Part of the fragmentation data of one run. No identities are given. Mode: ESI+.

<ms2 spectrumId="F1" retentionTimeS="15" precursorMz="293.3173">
<mzs>87.930 115.109 117.936 133.951 137.017 138.971 141.107 142.128 154.967 160.131 162.916 166.954 168.870 183.955 184.950 186.925 200.046 214.200 214.920 217.046 221.007 234.885 238.931 246.080 248.072 251.093 253.103 254.952 267.007 269.046 269.947 270.006 271.981 272.060 275.957 285.021</mzs>
<intensities>36.9 29.1 34.8 40.4 31.9 38.3 36.9 34.8 35.5 89.4 29.1 35.5 44.0 29.8 32.6 29.8 41.9 43.3 70.9 30.5 34.0 30.5 31.9 29.8 38.3 31.2 30.5 38.3 40.4 30.5 35.5 36.2 34.0 100.0 36.9 50.4</intensities>
</ms2>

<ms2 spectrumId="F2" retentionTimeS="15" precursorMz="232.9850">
<mzs>83.914 104.902 106.046 114.998 115.090 120.935 123.027 128.975 140.918 143.991 144.113 154.017 159.988 160.127 170.927 173.981 175.829 177.010 179.969 182.022 185.057 186.020 190.001 190.023 191.042 191.072 198.940 200.021 200.063 203.077 209.056 214.914 217.047 221.084 223.062 231.013</mzs>
<intensities>20.6 21.1 21.1 22.6 22.6 27.6 22.1 21.6 53.3 20.1 21.6 21.6 20.1 28.1 19.6 25.1 23.1 26.1 31.2 25.1 22.6 26.6 48.2 37.2 24.1 27.1 100.0 23.6 23.1 23.1 20.6 69.9 52.8 22.1 27.1 20.6</intensities>
</ms2>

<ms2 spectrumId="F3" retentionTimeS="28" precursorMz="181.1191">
<mzs>112.953 122.065 123.117 129.024 137.063 141.957 142.990 143.059 146.064 163.943 165.048 165.094</mzs>
<intensities>40.1 30.9 24.3 34.2 19.7 100.0 29.6 34.2 34.2 22.4 10.5 23.7</intensities>
</ms2>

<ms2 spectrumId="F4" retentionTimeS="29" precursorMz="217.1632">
<mzs>76.987 137.101 140.036 144.003 146.143 146.989 151.067 157.084 169.050 170.001 173.116 176.930 181.153 187.031 191.080 197.017 199.001 215.086</mzs>
<intensities>69.8 67.9 64.1 62.3 94.3 88.7 64.1 66.0 94.3 24.5 100.0 77.3 100.0 58.5 81.1 71.7 69.8 88.7</intensities>
</ms2>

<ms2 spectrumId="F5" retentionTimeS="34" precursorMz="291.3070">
<mzs>109.104 117.094 118.929 129.005 134.118 140.102 142.122 160.058 160.133 161.137 223.003 232.984 243.037 247.087 267.983 272.721 273.206 273.231 273.918 274.343 289.124 289.152</mzs>
<intensities>32.2 19.8 39.7 22.3 33.9 41.3 35.5 35.5 100.0 38.0 49.6 32.2 24.8 34.7 19.8 14.1 28.1 27.3 19.0 15.7 25.6 32.2</intensities>
</ms2>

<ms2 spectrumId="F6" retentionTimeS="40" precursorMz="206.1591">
<mzs>117.935 118.065 119.066 132.079 142.970 143.957 144.081 146.056 147.065 159.092 170.203 186.954 188.035 188.072 188.161 189.076</mzs>
<intensities>14.7 41.9 23.0 17.8 18.8 25.1 15.2 41.9 30.9 24.1 23.6 20.9 28.3 100.0 3.7 23.0</intensities>
</ms2>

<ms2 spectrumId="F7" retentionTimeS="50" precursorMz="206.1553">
<mzs>78.874 115.055 117.072 118.066 128.834 132.178 142.070 143.073 144.112 146.060 147.972 159.093 160.091 163.943 172.979 176.049 176.821 183.067 184.986 187.869 187.965 188.069 189.070 190.066</mzs>
<intensities>11.6 14.2 14.6 25.2 19.2 3.0 6.6 25.8 15.2 25.8 6.0 14.9 9.6 15.6 14.6 4.3 12.6 5.0 9.6 11.6 14.2 100.0 13.6 15.9</intensities>
</ms2>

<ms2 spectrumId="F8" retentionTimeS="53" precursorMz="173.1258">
<mzs>97.062 125.959 126.955 130.973 132.008 132.098 133.927 158.003 158.110 165.033</mzs>
<intensities>91.9 67.4 83.7 85.7 55.1 40.8 51.0 89.8 100.0 95.9</intensities>
</ms2>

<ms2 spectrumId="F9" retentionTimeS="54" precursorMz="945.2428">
<mzs>235.100 358.976 707.004 765.842 791.546 804.774 879.019 900.978 908.460</mzs>
<intensities>95.9 30.6 61.2 97.9 100.0 61.2 79.6 40.8 65.3</intensities>
</ms2>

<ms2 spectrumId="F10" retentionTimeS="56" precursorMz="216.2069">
<mzs>119.051 158.068 174.998 197.089 199.946 210.990 214.076 214.140 214.248</mzs>
<intensities>100.0 41.4 93.1 51.7 25.9 63.8 72.4 75.9 55.2</intensities>
</ms2>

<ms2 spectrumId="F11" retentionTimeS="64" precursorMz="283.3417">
<mzs>99.045 113.865 163.144 191.178 215.205 225.143 225.217 240.986 241.159 244.234 245.037 247.251 251.042 272.913</mzs>
<intensities>76.8 57.1 19.6 85.7 80.4 87.5 89.3 82.1 69.6 64.3 100.0 60.7 58.9 14.3</intensities>
</ms2>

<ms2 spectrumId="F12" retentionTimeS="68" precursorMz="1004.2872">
<mzs>175.063 353.074 384.174 441.529 454.094 469.329 494.178 533.992 656.474 680.801 816.905 825.373 894.514 895.235 908.195 919.402 930.538 943.909 943.994 944.084 944.934 944.980 946.021 946.185 946.803 947.845 951.475 992.951</mzs>
<intensities>31.4 36.2 30.5 23.8 4.8 17.1 15.2 41.9 20.9 32.4 32.4 56.2 34.3 39.0 49.5 33.3 39.0 20.9 100.0 16.2 27.6 25.7 37.1 19.0 17.1 43.8 12.4 40.0</intensities>
</ms2>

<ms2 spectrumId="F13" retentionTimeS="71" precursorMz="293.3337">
<mzs>76.007 93.907 100.995 123.044 131.114 139.041 140.111 142.122 145.022 160.132 162.015 163.042 177.958 245.096 267.874 272.893 273.210 274.213 275.301 275.787 291.275</mzs>
<intensities>20.6 21.1 8.5 34.7 20.6 40.7 20.1 24.6 17.1 100.0 13.6 21.1 14.1 18.6 22.1 15.6 18.1 6.0 11.1 10.0 20.1</intensities>
</ms2>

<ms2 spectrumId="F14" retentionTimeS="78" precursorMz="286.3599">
<mzs>101.061 117.092 132.011 141.970 150.027 176.988 177.160 213.061 227.000 241.050 242.973 265.261 267.144 271.222</mzs>
<intensities>62.8 84.3 88.2 78.5 100.0 78.5 80.4 66.7 49.0 90.2 72.6 62.8 70.6 72.6</intensities>
</ms2>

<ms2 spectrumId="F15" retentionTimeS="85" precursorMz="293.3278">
<mzs>100.077 102.086 123.042 132.100 138.855 139.040 141.111 142.118 147.044 160.085 160.137 161.059 161.129 161.949 165.050 181.916 187.926 203.113 210.799 233.115 235.009 237.100 244.984 248.055 273.218 291.076 291.156</mzs>
<intensities>56.6 44.6 48.2 32.5 15.7 62.7 53.0 57.9 100.0 66.3 100.0 51.8 36.1 16.9 45.8 71.1 53.0 60.3 6.0 53.0 43.4 61.5 34.9 54.2 59.0 42.2 13.3</intensities>
</ms2>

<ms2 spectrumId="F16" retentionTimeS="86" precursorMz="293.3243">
<mzs>139.038 140.110 142.129 147.044 160.131 161.137 176.107 188.022 191.027 214.863 220.175 235.048 236.895 273.231 290.139 290.990 291.089 291.126 291.235</mzs>
<intensities>35.3 33.3 35.3 25.3 100.0 32.7 21.3 30.7 24.0 24.0 25.3 20.0 25.3 28.7 24.7 32.7 40.7 22.7 24.7</intensities>
</ms2>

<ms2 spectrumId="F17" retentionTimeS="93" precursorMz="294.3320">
<mzs>102.088 112.964 119.009 140.045 142.117 160.133 161.133 172.919 201.003 204.027 210.984 220.934 232.035 251.019 251.982 274.232 292.220</mzs>
<intensities>66.7 76.5 82.3 84.3 56.9 78.4 74.5 43.1 82.3 78.4 78.4 98.1 43.1 100.0 96.1 82.3 66.7</intensities>
</ms2>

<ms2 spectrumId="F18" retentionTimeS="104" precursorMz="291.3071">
<mzs>115.963 123.049 139.038 140.106 142.128 160.132 161.133 171.168 187.083 219.167 237.813 237.938 247.039 249.064 273.039 273.222 289.209</mzs>
<intensities>17.3 15.4 30.3 21.6 16.3 100.0 12.5 25.5 16.3 18.8 21.6 8.2 5.8 14.9 13.5 19.2 23.6</intensities>
</ms2>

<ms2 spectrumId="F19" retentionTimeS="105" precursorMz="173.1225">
<mzs>109.942 118.938 126.100 126.951 129.045 129.930 130.966 131.930 132.039 142.988 158.004 158.116 159.996 164.982 171.116</mzs>
<intensities>45.7 86.9 71.7 97.9 86.9 39.1 58.7 95.6 58.7 80.5 73.9 100.0 78.3 26.1 89.2</intensities>
</ms2>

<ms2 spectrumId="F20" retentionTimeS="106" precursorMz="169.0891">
<mzs>110.973 111.011 127.097 131.003 149.967 151.089 152.952 154.976 166.954</mzs>
<intensities>39.4 36.4 27.3 61.6 100.0 36.4 27.3 53.5 49.5</intensities>
</ms2>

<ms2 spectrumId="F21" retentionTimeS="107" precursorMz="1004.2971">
<mzs>297.013 341.877 486.922 552.837 568.869 571.877 653.808 666.071 680.783 686.731 756.469 819.789 825.903 845.768 860.957 943.996 944.085 944.970 945.010 950.350 991.933</mzs>
<intensities>5.6 61.1 30.6 31.5 30.6 33.3 49.1 15.7 31.5 22.2 13.0 33.3 47.2 17.6 49.1 100.0 50.0 37.0 63.9 23.1 25.0</intensities>
</ms2>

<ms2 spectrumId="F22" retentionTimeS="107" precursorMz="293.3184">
<mzs>118.154 139.032 142.123 143.066 144.060 147.042 159.038 159.123 160.053 160.131 161.135 191.064 216.272 240.039 254.951 255.266 261.079 273.219</mzs>
<intensities>20.2 18.0 24.2 5.6 22.5 15.2 14.0 20.2 26.4 100.0 39.3 19.7 3.4 25.3 22.5 18.0 25.3 21.3</intensities>
</ms2>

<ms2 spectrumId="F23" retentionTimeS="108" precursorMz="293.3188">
<mzs>102.094 109.990 112.021 123.042 139.039 142.125 147.047 160.132 160.151 161.052 161.125 162.134 166.827 169.055 210.950 218.166 226.252 234.976 254.967 273.080 273.124 273.215 273.769 274.223 291.092</mzs>
<intensities>58.3 41.8 52.8 23.1 89.0 39.6 39.6 84.6 50.6 49.5 47.3 69.2 29.7 40.7 39.6 36.3 38.5 40.7 49.5 49.5 19.8 100.0 24.2 35.2 41.8</intensities>
</ms2>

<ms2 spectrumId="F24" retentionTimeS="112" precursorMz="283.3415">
<mzs>100.967 115.077 126.058 127.159 131.000 131.110 136.117 137.059 149.146 170.994 178.921 184.968 187.042 195.187 209.032 222.993 223.014 223.095 224.097 224.910 225.003 225.110 235.211 239.059 240.227 240.894 241.036 244.994 260.973 265.253 278.275 281.140 281.231</mzs>
<intensities>63.1 86.1 63.1 70.8 41.5 56.9 33.8 49.2 76.9 53.9 76.9 44.6 100.0 26.1 67.7 70.8 78.5 50.8 52.3 46.1 78.5 64.6 70.8 56.9 64.6 63.1 63.1 47.7 66.2 70.8 81.5 38.5 60.0</intensities>
</ms2>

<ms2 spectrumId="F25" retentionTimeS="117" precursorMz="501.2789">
<mzs>112.072 131.007 199.967 201.879 207.080 247.286 275.120 275.950 301.160 321.009 328.035 344.221 396.936 408.010 415.245 427.149 437.076 441.280 441.309 452.397 456.266 471.246 499.378</mzs>
<intensities>40.7 69.5 55.9 28.8 57.6 83.1 13.6 100.0 57.6 69.5 57.6 57.6 74.6 71.2 55.9 59.3 66.1 37.3 55.9 8.5 50.8 25.4 54.2</intensities>
</ms2>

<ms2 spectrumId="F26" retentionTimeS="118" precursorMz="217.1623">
<mzs>125.010 128.988 144.079 146.996 159.063 176.962 183.097 196.005 197.087 215.109</mzs>
<intensities>81.0 46.0 68.3 50.8 20.6 50.8 69.8 96.8 100.0 61.9</intensities>
</ms2>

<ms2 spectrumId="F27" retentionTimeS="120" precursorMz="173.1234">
<mzs>116.980 118.945 130.114 135.945 150.032 158.001 160.883</mzs>
<intensities>68.0 100.0 82.0 84.0 72.0 70.0 78.0</intensities>
</ms2>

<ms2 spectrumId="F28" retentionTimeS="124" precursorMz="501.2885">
<mzs>201.004 229.925 239.784 244.991 250.929 258.062 261.101 263.745 291.977 292.858 297.141 305.138 306.102 331.703 340.980 364.196 368.186 370.041 394.462 397.043 399.454 403.221 424.972 428.854 434.111 440.958 441.318 442.025 464.035 482.956 487.098 492.687 498.477 499.130 499.161 499.254</mzs>
<intensities>72.2 85.2 72.2 50.0 87.1 55.6 77.8 72.2 85.2 57.4 81.5 51.9 46.3 83.4 59.3 53.7 70.4 63.0 68.6 72.2 81.5 53.7 72.2 83.4 88.9 85.2 57.4 44.5 74.1 72.2 64.8 42.6 92.6 90.7 100.0 66.7</intensities>
</ms2>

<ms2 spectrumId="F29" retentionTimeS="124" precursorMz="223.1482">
<mzs>81.979 97.996 122.099 137.962 140.960 141.055 141.956 168.058 180.982 182.982 183.095 183.130 184.025 189.992 192.135 202.038 203.125 205.084 207.035 221.143 221.166</mzs>
<intensities>47.6 69.8 60.3 61.9 73.0 54.0 74.6 55.6 65.1 82.5 63.5 79.3 58.7 66.7 39.7 68.2 11.1 66.7 100.0 68.2 17.5</intensities>
</ms2>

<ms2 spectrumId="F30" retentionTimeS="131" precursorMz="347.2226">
<mzs>86.024 95.015 110.037 113.143 121.099 125.057 127.039 141.098 144.101 153.054 154.061 155.053 164.041 165.051 169.051 170.057 185.082 186.087 187.090 193.052 200.139 214.054 223.062 247.120 252.006 256.193 259.064 268.077 288.908 298.855 304.263 306.102 324.979 327.167 328.093 345.190</mzs>
<intensities>9.3 18.9 10.8 11.8 10.8 8.1 11.8 14.1 10.3 29.7 13.6 10.8 9.3 7.3 10.3 10.1 100.0 27.2 7.8 13.9 10.1 16.1 11.1 11.3 9.8 8.8 9.1 12.8 12.3 8.3 8.6 8.6 11.1 11.8 7.8 9.8</intensities>
</ms2>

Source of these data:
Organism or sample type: Homo sapiens
Instrument: maXis
Study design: Skin swabs from many body sites of two healthy volunteers were analysed by LC-MS/MS to map the molecular composition of the skin surface in 3D. Beauty products used by the subjects and blanks are also included.
Method: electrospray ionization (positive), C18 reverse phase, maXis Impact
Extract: ethanol-water (1:1)
Material: skin swab
Clinical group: healthy
Project: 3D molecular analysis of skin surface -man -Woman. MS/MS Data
